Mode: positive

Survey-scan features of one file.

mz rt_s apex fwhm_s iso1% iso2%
137.963 751 1.6e1 4 - -
130.006 751 1.3e1 6 - -
111.981 751 9.8e0 5 - -
263.236 752 6.1e0 6 - -
113.967 752 3.6e1 7 - -
145.951 752 1.6e1 6 - -
110.018 753 3.4e1 37 - -
203.045 753 6.1e0 3 - -
205.091 754 8.3e0 4 - -
357.258 754 8.1e0 4 - -
182.962 755 2.6e1 5 - -
138.978 755 8.1e0 4 - -
572.449 755 5.5e0 2 - -
115.965 755 2.6e1 13 - -
276.059 755 8.1e0 4 - -
144.982 757 1.4e1 6 - -
114.964 757 6.1e0 4 - -
158.964 757 4.8e1 4 - -
101.505 758 9.1e0 3 - -
182.962 759 2.1e1 4 - -
145.960 759 1.8e1 5 - -
149.024 760 2.7e1 10 - -
165.986 760 1.8e1 7 - -
556.431 760 9.1e0 4 - -
113.965 761 4.3e1 17 - -
184.984 761 4.2e1 4 - -
113.012 761 2.6e1 6 - -
108.955 761 8.1e0 4 - -
130.966 761 1.6e1 9 - -
128.950 761 1.5e1 6 - -
169.980 762 9.0e0 4 - -
101.070 762 1.6e1 16 - -
223.988 762 1.5e1 9 - -
142.994 762 1.4e1 5 - -
394.361 763 7.1e0 3 - -
112.516 763 2.9e1 13 - -
424.353 763 1.3e1 11 - -
245.883 763 1.3e1 4 - -
158.964 764 4.3e1 11 - -
158.001 764 1.1e1 5 - -
469.387 764 9.1e0 5 - -
156.968 764 6.9e0 5 - -
139.027 764 6.1e0 3 - -
124.961 765 1.2e1 3 - -
117.959 765 8.9e0 6 - -
130.964 765 1.1e1 8 - -
588.376 765 7.1e0 4 - -
165.991 766 1.8e1 4 - -
468.392 766 1.7e1 7 - -
313.913 766 1.0e1 5 - -
138.973 766 1.1e1 3 - -
100.961 766 9.1e0 6 - -
445.306 766 6.1e0 3 - -
184.984 767 4.6e1 3 - -
156.987 767 9.8e0 4 - -
429.315 768 2.7e1 11 - -
102.506 768 8.8e0 4 - -
159.968 768 8.1e0 3 - -
126.967 768 7.1e0 8 - -
143.961 769 4.8e1 19 - -
101.507 769 9.1e0 11 - -
243.891 770 2.1e1 5 - -
394.342 770 9.1e0 6 - -
130.007 770 9.1e0 4 - -
451.361 770 6.1e0 4 - -
110.019 771 3.9e1 23 - -
113.018 771 2.1e1 3 - -
154.974 771 1.9e1 9 - -
130.968 771 1.5e1 5 - -
471.250 771 1.5e1 6 - -
186.970 772 3.0e1 4 - -
128.955 772 1.3e1 7 - -
363.310 772 2.0e1 4 - -
474.250 773 9.1e0 4 - -
604.200 774 7.1e0 5 - -
158.965 774 3.7e1 5 - -
243.887 774 2.0e1 4 - -
141.982 775 3.8e1 5 - -
380.329 775 1.5e1 3 - -
101.963 775 6.1e0 5 - -
115.966 776 3.4e1 20 - -
128.955 776 1.3e1 7 - -
138.976 776 8.9e0 6 - -
101.963 776 6.1e0 5 - -
338.281 777 3.2e1 7 - -
243.891 777 2.7e1 5 - -
113.968 777 2.3e1 5 - -
223.991 777 1.9e1 3 - -
510.295 777 1.5e1 5 - -
125.967 777 1.2e1 9 - -
143.964 778 3.6e1 5 - -
241.880 778 2.3e1 3 - -
429.311 778 1.5e1 10 - -
114.017 778 9.1e0 7 - -
517.368 778 6.4e0 5 - -
408.358 778 1.9e1 10 - -
142.988 778 1.4e1 4 - -
101.008 779 1.1e1 3 - -
184.986 779 4.6e1 10 - -
113.964 779 3.5e1 21 12 -
